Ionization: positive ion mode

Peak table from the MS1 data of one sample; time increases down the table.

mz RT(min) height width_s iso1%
374.235 4.50 4.6e1 3 -
772.217 4.50 2.9e1 4 -
802.229 4.51 5.4e1 2 -
594.155 4.52 2.5e1 4 -
701.144 4.52 1.3e1 4 -
682.144 4.52 5.3e1 4 -
173.133 4.52 1.7e1 3 -
158.007 4.52 1.4e1 8 -
112.018 4.52 1.4e1 8 -
580.176 4.53 2.8e1 4 -
597.171 4.54 4.2e1 4 -
147.045 4.54 1.1e1 4 -
711.183 4.55 3.3e1 3 -
147.048 4.55 1.8e1 3 -
638.174 4.56 1.4e1 3 -
185.987 4.56 1.3e1 4 -
611.168 4.57 5.7e1 3 -
111.021 4.57 3.3e1 14 -
155.000 4.57 3.0e1 4 -
480.227 4.57 2.4e1 5 -
158.010 4.58 1.5e1 7 -
788.209 4.59 4.1e1 5 -
155.004 4.59 2.5e1 6 -
461.777 4.60 3.8e1 4 -
163.137 4.62 5.9e1 3 -
481.231 4.62 3.0e1 3 -
110.023 4.62 1.4e1 3 -
767.165 4.63 3.1e1 4 -
369.127 4.64 3.4e1 2 -
543.187 4.65 4.8e1 2 -
137.062 4.65 4.2e1 3 -
485.176 4.65 1.3e1 2 -
468.247 4.67 5.1e1 4 -
112.015 4.68 1.6e1 7 -
313.149 4.69 4.2e1 3 -
263.099 4.70 3.9e1 3 -
557.176 4.72 5.7e1 5 -
371.158 4.72 1.9e1 3 -
831.248 4.73 5.7e1 3 -
557.165 4.73 3.3e1 3 -
565.165 4.73 1.3e1 4 -
735.897 4.74 2.1e1 4 -
102.096 4.74 1.8e1 6 -
479.124 4.75 5.0e1 3 -
110.020 4.76 1.2e1 16 -
128.955 4.78 3.4e1 16 -
552.309 4.78 3.2e1 4 -
128.951 4.79 3.2e1 3 -
787.213 4.79 2.7e1 4 -
130.969 4.80 3.3e1 17 -
112.020 4.80 1.6e1 9 -
114.971 4.80 1.1e1 6 -
158.964 4.81 6.0e1 28 -
111.022 4.81 4.5e1 17 -
394.202 4.81 2.0e1 3 -
463.127 4.82 4.4e1 2 -
578.165 4.82 4.4e1 6 -
758.027 4.82 3.5e1 3 -
429.079 4.84 2.9e1 2 -
679.099 4.84 2.7e1 4 -
1655.373 4.84 2.6e1 3 -
626.259 4.84 2.4e1 4 -
745.196 4.85 3.7e1 4 -
195.067 4.85 3.2e1 4 -
1624.373 4.85 3.9e1 3 -
1293.377 4.86 3.8e1 3 -
130.974 4.86 2.2e1 3 -
495.152 4.87 4.8e1 3 -
1263.344 4.87 4.8e1 3 -
1511.401 4.87 4.3e1 3 -
1597.348 4.87 2.7e1 3 -
625.296 4.87 2.2e1 5 -
211.137 4.87 2.2e1 2 -
770.203 4.88 5.7e1 5 -
797.671 4.88 5.6e1 4 -
798.685 4.88 2.7e1 4 -
793.208 4.89 5.9e1 5 -
413.072 4.89 5.8e1 4 -
648.084 4.89 4.4e1 5 53
826.146 4.89 4.4e1 6 76
829.129 4.89 1.8e1 4 -
625.189 4.91 4.7e1 6 -
851.277 4.92 3.6e1 3 -
607.163 4.92 2.3e1 3 -
463.132 4.93 4.2e1 6 -
717.208 4.94 1.9e1 2 -
225.085 4.95 4.3e1 4 -
707.214 4.95 1.8e1 3 -
580.175 4.96 2.0e1 3 -
731.203 4.96 1.8e1 3 -
565.160 4.96 1.4e1 4 -
355.123 4.96 6.1e1 6 -
581.165 4.96 4.7e1 4 -
158.966 4.97 6.1e1 7 -
495.141 4.97 4.3e1 5 -
596.169 4.98 3.9e1 9 -
737.066 4.98 1.1e1 4 -
401.153 4.98 1.1e1 5 -
128.956 4.99 3.3e1 9 -
128.953 5.01 3.1e1 11 -
283.163 5.01 2.4e1 5 -
624.297 5.01 4.2e1 3 -
102.095 5.01 2.3e1 14 -
742.207 5.01 1.4e1 4 -
130.970 5.02 3.8e1 22 -
209.156 5.03 4.1e1 3 -
738.123 5.04 2.4e1 4 -
110.019 5.05 1.3e1 6 -
158.007 5.06 1.6e1 10 -
510.136 5.08 2.6e1 3 -
447.188 5.10 5.6e1 3 -
163.059 5.11 3.1e1 3 -
127.040 5.11 3.0e1 4 -
442.231 5.12 4.5e1 3 -
358.280 5.12 2.8e1 4 -
551.181 5.12 2.0e1 2 -
479.130 5.12 1.8e1 4 -
155.004 5.14 2.6e1 5 -
393.213 5.15 3.6e1 3 -
799.191 5.17 2.8e1 4 -
671.189 5.17 1.2e1 5 -
588.328 5.17 3.4e1 3 -
833.183 5.17 1.3e1 5 -
607.171 5.19 4.1e1 4 -
128.953 5.19 3.1e1 5 -
323.128 5.19 1.1e1 5 -
477.294 5.20 5.2e1 2 -
503.197 5.20 4.9e1 4 -
297.225 5.20 2.6e1 3 -
433.123 5.21 5.6e1 4 -
110.020 5.21 1.6e1 4 -
357.135 5.22 4.5e1 5 -
550.248 5.22 3.7e1 5 -
182.991 5.22 1.3e1 7 -
191.146 5.23 5.1e1 3 -
416.265 5.23 3.7e1 4 -
105.034 5.23 2.8e1 3 -
123.046 5.23 2.6e1 3 -
401.163 5.24 3.4e1 6 -
861.204 5.25 5.5e1 2 31
595.148 5.27 1.6e1 6 -
433.205 5.27 1.2e1 5 -
713.240 5.28 1.5e1 5 -
829.193 5.28 4.9e1 5 -
1532.327 5.28 3.4e1 3 -
766.296 5.28 1.7e1 3 -
731.254 5.28 1.7e1 6 -
757.202 5.29 6.3e1 4 -
1477.392 5.29 3.4e1 3 -
633.088 5.29 3.1e1 4 -
1970.519 5.29 2.3e1 2 -
522.254 5.30 6.0e1 4 44
525.128 5.30 5.7e1 4 -
1531.304 5.30 5.3e1 3 -
1017.263 5.30 3.4e1 4 -
1009.202 5.30 2.8e1 4 -
102.093 5.30 2.7e1 4 -
1478.377 5.30 2.1e1 3 -
469.045 5.31 3.3e1 5 -
590.081 5.31 2.7e1 3 -
689.222 5.31 2.2e1 3 -
830.198 5.32 2.1e1 6 -
999.239 5.32 1.8e1 4 -
351.073 5.34 4.9e1 3 -
137.099 5.34 2.0e1 4 -
133.105 5.35 4.1e1 3 -
783.144 5.35 1.9e1 4 -
1043.849 5.36 2.2e1 3 -
177.132 5.36 1.5e1 3 -
114.972 5.37 1.2e1 15 -
112.018 5.39 1.8e1 9 -
835.271 5.39 4.5e1 4 -
128.952 5.39 3.2e1 8 -
201.015 5.40 1.3e1 3 -
775.208 5.43 4.2e1 4 -
155.006 5.43 2.9e1 3 -
771.237 5.44 2.9e1 4 -
159.069 5.45 2.1e1 4 -
685.191 5.45 2.1e1 5 -
720.235 5.47 5.2e1 4 -
111.020 5.47 4.9e1 20 -
437.161 5.47 4.6e1 3 -
491.128 5.47 3.6e1 8 -
110.020 5.48 1.6e1 12 -
509.139 5.49 3.6e1 5 -
185.987 5.49 1.6e1 10 -
510.150 5.49 1.4e1 3 -
139.967 5.49 1.1e1 4 -
115.968 5.50 1.3e1 16 -
269.176 5.51 1.5e1 4 -
171.996 5.51 1.1e1 5 -
680.203 5.52 2.2e1 3 -
772.213 5.52 2.0e1 4 -
671.202 5.53 5.8e1 5 -
771.225 5.53 5.0e1 3 -
963.283 5.53 4.1e1 4 -
692.219 5.54 4.3e1 4 -
514.146 5.54 3.4e1 4 -
736.239 5.54 3.2e1 4 -
799.209 5.54 1.2e1 5 -
